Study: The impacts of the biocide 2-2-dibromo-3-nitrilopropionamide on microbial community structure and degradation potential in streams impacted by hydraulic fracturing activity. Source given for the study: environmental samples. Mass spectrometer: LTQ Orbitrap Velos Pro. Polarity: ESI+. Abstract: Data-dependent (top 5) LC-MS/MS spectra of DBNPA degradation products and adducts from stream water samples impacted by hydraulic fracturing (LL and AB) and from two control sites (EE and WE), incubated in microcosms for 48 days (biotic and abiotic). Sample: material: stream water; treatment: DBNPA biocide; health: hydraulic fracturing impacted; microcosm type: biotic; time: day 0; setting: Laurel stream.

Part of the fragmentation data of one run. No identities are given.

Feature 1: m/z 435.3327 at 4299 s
|m/z|intensidade|
|-----|-----|
|209.1649|0.27|
|210.1490|0.17|
|210.1684|0.09|
|211.1522|0.07|
|226.1915|0.53|
|227.1949|0.19|
|228.1596|0.05|
|335.2445|0.05|
|336.2282|1.00|
|337.2317|0.62|
|417.3224|0.33|
|418.3259|0.27|

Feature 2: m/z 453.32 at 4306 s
|m/z|intensidade|
|-----|-----|
|209.1651|0.13|
|226.1917|0.06|
|336.2285|0.14|
|435.3334|1.00|

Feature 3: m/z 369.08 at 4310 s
|m/z|intensidade|
|-----|-----|
|210.1490|0.08|
|228.1597|0.04|
|242.1749|0.05|
|337.2122|0.88|
|350.0659|0.14|
|351.0694|1.00|

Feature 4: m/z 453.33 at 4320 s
|m/z|intensidade|
|-----|-----|
|209.1651|0.13|
|226.1916|0.06|
|336.2284|0.13|
|435.3333|1.00|

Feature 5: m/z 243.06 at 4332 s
|m/z|intensidade|
|-----|-----|
|169.0270|0.44|
|187.0377|1.00|
|197.0332|0.39|
|197.0584|0.70|
|215.0689|0.13|
|224.9935|0.08|
|225.0645|0.98|
|225.9774|0.11|

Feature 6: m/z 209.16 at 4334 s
|m/z|intensidade|
|-----|-----|
|96.0809|0.05|
|100.1121|0.95|
|110.0601|0.10|
|127.0866|0.66|
|139.0867|1.00|
|192.1385|0.05|

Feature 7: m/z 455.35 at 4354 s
|m/z|intensidade|
|-----|-----|
|209.1649|0.24|
|210.1488|0.05|
|210.1682|0.24|
|211.1522|0.06|
|226.1915|0.08|
|227.1949|0.07|
|336.2283|0.07|
|337.2316|0.23|
|338.2341|0.05|
|418.3260|0.05|
|436.3365|1.00|
|437.3393|0.60|

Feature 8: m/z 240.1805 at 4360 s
|m/z|intensidade|
|-----|-----|
|75.9284|0.05|
|136.0055|0.07|
|151.0291|0.09|
|193.9586|0.05|
|195.1228|0.45|
|204.0472|0.04|
|213.0611|0.04|
|222.9931|1.00|
|223.9769|0.51|
|226.7539|0.04|

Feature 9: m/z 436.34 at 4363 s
|m/z|intensidade|
|-----|-----|
|209.1649|0.25|
|210.1489|0.17|
|210.1683|0.08|
|211.1522|0.06|
|226.1915|0.53|
|227.1949|0.17|
|228.1594|0.05|
|335.2444|0.05|
|336.2282|1.00|
|337.2316|0.63|
|417.3224|0.29|
|418.3259|0.28|

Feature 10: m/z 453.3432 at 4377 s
|m/z|intensidade|
|-----|-----|
|209.1656|0.13|
|226.1922|0.06|
|336.2292|0.13|
|435.3344|1.00|

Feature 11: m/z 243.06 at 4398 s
|m/z|intensidade|
|-----|-----|
|169.0270|0.44|
|187.0376|0.94|
|197.0332|0.38|
|197.0583|0.73|
|215.0689|0.11|
|224.9934|0.08|
|225.0645|1.00|
|225.9772|0.14|
|238.9727|0.04|

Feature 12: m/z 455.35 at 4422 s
|m/z|intensidade|
|-----|-----|
|209.1650|0.23|
|210.1490|0.06|
|210.1683|0.22|
|211.1522|0.05|
|226.1915|0.06|
|227.1949|0.07|
|336.2283|0.07|
|337.2318|0.18|
|338.2345|0.07|
|418.3259|0.06|
|435.3331|0.06|
|436.3365|0.83|
|437.3394|1.00|

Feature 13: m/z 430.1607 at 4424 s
|m/z|intensidade|
|-----|-----|
|111.0787|0.06|
|120.0236|0.11|
|163.9032|0.07|
|196.7949|0.06|
|203.8372|0.07|
|208.9533|0.12|
|230.1671|0.07|
|231.2895|0.06|
|313.2641|0.07|
|318.9218|0.38|
|319.9257|0.07|
|320.9192|0.75|
|336.1302|0.07|
|341.9333|0.06|
|342.0186|0.17|
|357.1383|0.07|
|358.8567|0.06|
|368.0763|0.10|
|385.1032|1.00|
|385.2436|0.10|
|413.0767|0.20|
|413.9296|0.11|

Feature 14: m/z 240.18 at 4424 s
|m/z|intensidade|
|-----|-----|
|87.0646|0.05|
|120.0235|0.09|
|187.1714|0.04|
|193.9584|0.06|
|195.1229|0.32|
|195.1926|0.04|
|221.9967|0.06|
|222.9930|1.00|
|223.9769|0.51|

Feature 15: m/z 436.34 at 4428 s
|m/z|intensidade|
|-----|-----|
|209.1649|0.25|
|210.1489|0.19|
|210.1684|0.12|
|211.1523|0.09|
|226.1914|0.53|
|227.1949|0.26|
|228.1594|0.04|
|326.2802|0.04|
|336.2282|0.90|
|337.2316|1.00|
|417.3224|0.24|
|418.3257|0.44|

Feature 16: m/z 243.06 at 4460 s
|m/z|intensidade|
|-----|-----|
|169.0270|0.42|
|187.0376|0.96|
|197.0332|0.34|
|197.0583|0.75|
|215.0690|0.11|
|224.9935|0.15|
|225.0645|1.00|
|225.9774|0.21|
|238.9721|0.05|

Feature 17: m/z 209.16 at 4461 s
|m/z|intensidade|
|-----|-----|
|84.0808|0.04|
|100.1121|0.94|
|110.0602|0.08|
|120.0236|0.06|
|127.0866|0.63|
|139.0866|1.00|
|192.1385|0.11|

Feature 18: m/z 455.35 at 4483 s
|m/z|intensidade|
|-----|-----|
|209.1650|0.17|
|210.1683|0.15|
|226.1915|0.05|
|227.1949|0.05|
|336.2283|0.05|
|337.2319|0.15|
|338.2346|0.06|
|435.3331|0.05|
|436.3365|0.66|
|437.3393|1.00|

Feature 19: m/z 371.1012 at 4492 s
|m/z|intensidade|
|-----|-----|
|120.0235|0.08|
|353.0739|0.11|
|354.2388|0.22|
|355.0699|1.00|

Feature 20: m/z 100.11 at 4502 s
|m/z|intensidade|
|-----|-----|
|50.9644|0.05|
|57.9262|0.05|
|60.8988|0.05|
|62.0169|0.06|
|70.9034|0.05|
|72.0681|1.00|
|74.0940|0.05|
|75.9723|0.06|
|78.0959|0.06|
|83.9435|0.05|
|89.0351|0.05|
|94.0723|0.05|
|97.1074|0.05|

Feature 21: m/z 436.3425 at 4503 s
|m/z|intensidade|
|-----|-----|
|209.1649|0.28|
|210.1489|0.18|
|210.1684|0.11|
|211.1523|0.07|
|226.1915|0.55|
|227.1949|0.21|
|228.1595|0.05|
|335.2443|0.05|
|336.2282|1.00|
|337.2317|0.79|
|417.3223|0.30|
|418.3259|0.35|

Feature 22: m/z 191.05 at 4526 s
|m/z|intensidade|
|-----|-----|
|98.9765|0.07|
|116.9872|0.34|
|119.0028|0.18|
|119.0111|0.05|
|120.0235|0.08|
|129.9586|0.68|
|144.9821|0.72|
|145.0271|0.11|
|145.9899|1.00|
|146.9982|0.12|
|162.9563|0.07|
|162.9921|0.08|
|163.0381|0.06|
|163.0503|0.04|
|175.0489|0.49|
|175.9200|0.04|
|175.9642|0.14|

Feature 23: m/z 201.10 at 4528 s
|m/z|intensidade|
|-----|-----|
|50.0758|0.06|
|58.8921|0.07|
|59.9049|0.06|
|66.0155|0.06|
|66.9660|0.06|
|73.9019|0.06|
|83.8649|0.08|
|105.9358|0.07|
|108.0443|1.00|
|117.9741|0.07|
|120.0238|0.20|
|122.9450|0.07|
|128.0680|0.07|
|128.1434|0.51|
|146.1438|0.06|
|148.0884|0.07|
|192.8675|0.07|

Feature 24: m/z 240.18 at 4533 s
|m/z|intensidade|
|-----|-----|
|120.0233|0.08|
|166.8491|0.04|
|195.1228|0.41|
|222.9930|1.00|
|223.9770|0.64|

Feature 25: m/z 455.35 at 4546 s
|m/z|intensidade|
|-----|-----|
|209.1649|0.11|
|210.1682|0.11|
|337.2317|0.09|
|338.2343|0.05|
|435.3326|0.05|
|436.3364|0.38|
|437.3394|1.00|

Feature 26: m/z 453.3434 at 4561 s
|m/z|intensidade|
|-----|-----|
|209.1649|0.34|
|210.1488|0.07|
|210.1682|0.04|
|226.1914|0.11|
|336.2281|0.22|
|337.2315|0.05|
|417.3223|0.05|
|435.3329|1.00|
|436.3362|0.31|

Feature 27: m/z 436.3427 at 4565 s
|m/z|intensidade|
|-----|-----|
|209.1649|0.18|
|210.1489|0.13|
|210.1682|0.15|
|211.1522|0.09|
|226.1915|0.37|
|227.1949|0.31|
|228.1599|0.04|
|336.2283|0.52|
|337.2317|1.00|
|417.3214|0.05|
|418.3260|0.47|

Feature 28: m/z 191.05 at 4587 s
|m/z|intensidade|
|-----|-----|
|98.9763|0.04|
|116.9871|0.20|
|119.0030|0.07|
|119.0112|0.05|
|120.0233|0.04|
|129.9586|0.54|
|144.9822|0.43|
|145.0272|0.07|
|145.9900|1.00|
|146.9974|0.06|
|162.9927|0.07|
|163.0372|0.05|
|175.0490|0.42|
|175.9643|0.09|

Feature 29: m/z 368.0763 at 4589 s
|m/z|intensidade|
|-----|-----|
|337.2121|0.17|
|351.0694|1.00|
|351.9594|0.10|

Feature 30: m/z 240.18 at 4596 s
|m/z|intensidade|
|-----|-----|
|119.9968|0.05|
|120.0233|0.07|
|120.0303|0.04|
|125.0185|0.04|
|134.0358|0.04|
|152.0325|0.04|
|195.1226|0.51|
|220.9775|0.04|
|221.9957|0.04|
|222.9566|0.04|
|222.9930|1.00|
|223.9769|0.60|
|230.8624|0.05|

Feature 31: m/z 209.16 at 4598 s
|m/z|intensidade|
|-----|-----|
|100.1120|0.89|
|110.0601|0.10|
|120.0237|0.06|
|127.0866|0.58|
|139.0866|1.00|
|192.1382|0.06|

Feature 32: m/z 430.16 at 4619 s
|m/z|intensidade|
|-----|-----|
|120.0237|0.28|
|208.9532|0.20|
|210.9500|0.10|
|228.7969|0.04|
|309.9689|0.04|
|318.9221|0.50|
|319.9264|0.09|
|320.9191|1.00|
|342.0174|0.14|
|360.0345|0.05|
|370.8513|0.05|
|385.1031|0.40|
|413.0747|0.13|

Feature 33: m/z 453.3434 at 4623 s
|m/z|intensidade|
|-----|-----|
|209.1649|0.33|
|210.1489|0.07|
|210.1683|0.04|
|226.1915|0.11|
|336.2281|0.21|
|337.2317|0.05|
|417.3224|0.05|
|435.3330|1.00|
|436.3365|0.32|

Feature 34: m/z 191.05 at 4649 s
|m/z|intensidade|
|-----|-----|
|98.9765|0.09|
|116.9872|0.45|
|119.0028|0.22|
|120.0234|0.05|
|126.9713|0.05|
|129.9586|1.00|
|144.9821|0.98|
|145.0268|0.06|
|145.9899|0.59|
|146.9978|0.13|
|147.9692|0.05|
|162.9561|0.09|
|162.9925|0.12|
|175.0490|0.26|
|175.9641|0.20|

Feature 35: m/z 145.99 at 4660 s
|m/z|intensidade|
|-----|-----|
|54.9737|0.06|
|79.0779|0.06|
|98.9285|0.07|
|99.9149|0.06|
|105.9344|0.09|
|106.1216|0.07|
|113.0776|0.06|
|114.1253|0.06|
|117.9949|0.93|
|118.0190|0.34|
|119.9745|0.09|
|120.0236|0.22|
|122.9409|0.07|
|128.1183|0.08|
|129.0234|0.27|
|129.1023|1.00|

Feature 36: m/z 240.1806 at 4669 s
|m/z|intensidade|
|-----|-----|
|120.0235|0.09|
|136.0057|0.05|
|144.0345|0.09|
|195.1227|0.29|
|221.9967|0.07|
|222.9586|0.06|
|222.9929|1.00|
|223.9770|0.53|

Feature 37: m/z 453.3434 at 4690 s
|m/z|intensidade|
|-----|-----|
|209.1649|0.11|
|210.1683|0.04|
|336.2283|0.06|
|337.2319|0.06|
|435.3329|0.20|
|436.3364|1.00|

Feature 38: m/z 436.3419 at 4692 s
|m/z|intensidade|
|-----|-----|
|120.0238|0.07|
|129.0176|0.04|
|186.0179|0.05|
|209.1656|0.07|
|210.1486|0.06|
|221.7785|0.05|
|226.1912|0.14|
|227.1949|0.13|
|244.2251|0.05|
|258.0180|0.04|
|324.9144|0.09|
|331.0031|0.04|
|336.2282|0.30|
|337.2316|0.40|
|337.9727|0.14|
|353.7126|0.05|
|375.8371|0.07|
|391.2845|1.00|
|392.8394|0.11|
|392.9002|0.07|
|418.3264|0.16|
|432.6723|0.05|

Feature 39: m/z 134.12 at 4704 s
|m/z|intensidade|
|-----|-----|
|52.9845|0.05|
|58.0117|0.06|
|72.0807|0.37|
|75.0059|0.06|
|89.0025|0.06|
|106.0078|0.08|
|116.1070|1.00|
|118.0603|0.06|
|120.0235|0.20|

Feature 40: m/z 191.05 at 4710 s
|m/z|intensidade|
|-----|-----|
|98.9763|0.08|
|100.9923|0.04|
|116.9872|0.44|
|119.0027|0.23|
|120.0236|0.08|
|126.9828|0.05|
|129.9586|1.00|
|144.9822|0.92|
|145.0270|0.04|
|145.9899|0.51|
|146.9976|0.13|
|162.9567|0.04|
|162.9924|0.13|
|175.0488|0.19|
|175.9640|0.19|

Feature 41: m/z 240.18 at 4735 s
|m/z|intensidade|
|-----|-----|
|93.9063|0.04|
|99.9605|0.05|
|112.9003|0.05|
|119.9735|0.05|
|120.0236|0.17|
|136.0056|0.07|
|142.9753|0.05|
|144.0349|0.06|
|161.7982|0.05|
|175.1040|0.05|
|194.9070|0.05|
|195.1227|0.55|
|202.9937|0.05|
|221.9629|0.06|
|222.9590|0.08|
|222.9930|1.00|
|223.9770|0.55|

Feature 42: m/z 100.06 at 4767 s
|m/z|intensidade|
|-----|-----|
|64.0116|0.06|
|67.0995|0.05|
|72.0682|1.00|
|73.9540|0.05|
|84.9045|0.05|
|93.1235|0.05|

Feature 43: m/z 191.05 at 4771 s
|m/z|intensidade|
|-----|-----|
|98.9765|0.11|
|116.9872|0.44|
|119.0028|0.19|
|129.9586|1.00|
|144.9821|1.00|
|145.0266|0.05|
|145.9899|0.57|
|146.9978|0.12|
|147.9691|0.05|
|162.9561|0.09|
|162.9928|0.13|
|175.0488|0.18|
|175.9640|0.20|

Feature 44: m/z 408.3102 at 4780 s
|m/z|intensidade|
|-----|-----|
|116.9742|0.04|
|120.0237|0.18|
|129.9506|0.04|
|130.8925|0.04|
|158.1579|0.05|
|188.0507|0.04|
|213.9417|0.05|
|251.0463|0.09|
|288.9283|0.06|
|347.8398|0.06|
|363.2517|0.07|
|389.8051|0.19|
|390.9108|1.00|
|392.8043|0.04|
|405.2538|0.05|

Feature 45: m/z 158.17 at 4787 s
|m/z|intensidade|
|-----|-----|
|96.9609|0.13|
|106.9920|0.05|
|113.0597|0.09|
|114.0914|0.39|
|140.1070|1.00|

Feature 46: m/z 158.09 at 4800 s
|m/z|intensidade|
|-----|-----|
|96.9609|0.05|
|113.0598|0.11|
|114.0913|0.32|
|140.0820|0.04|
|140.1070|1.00|
|141.1389|0.04|
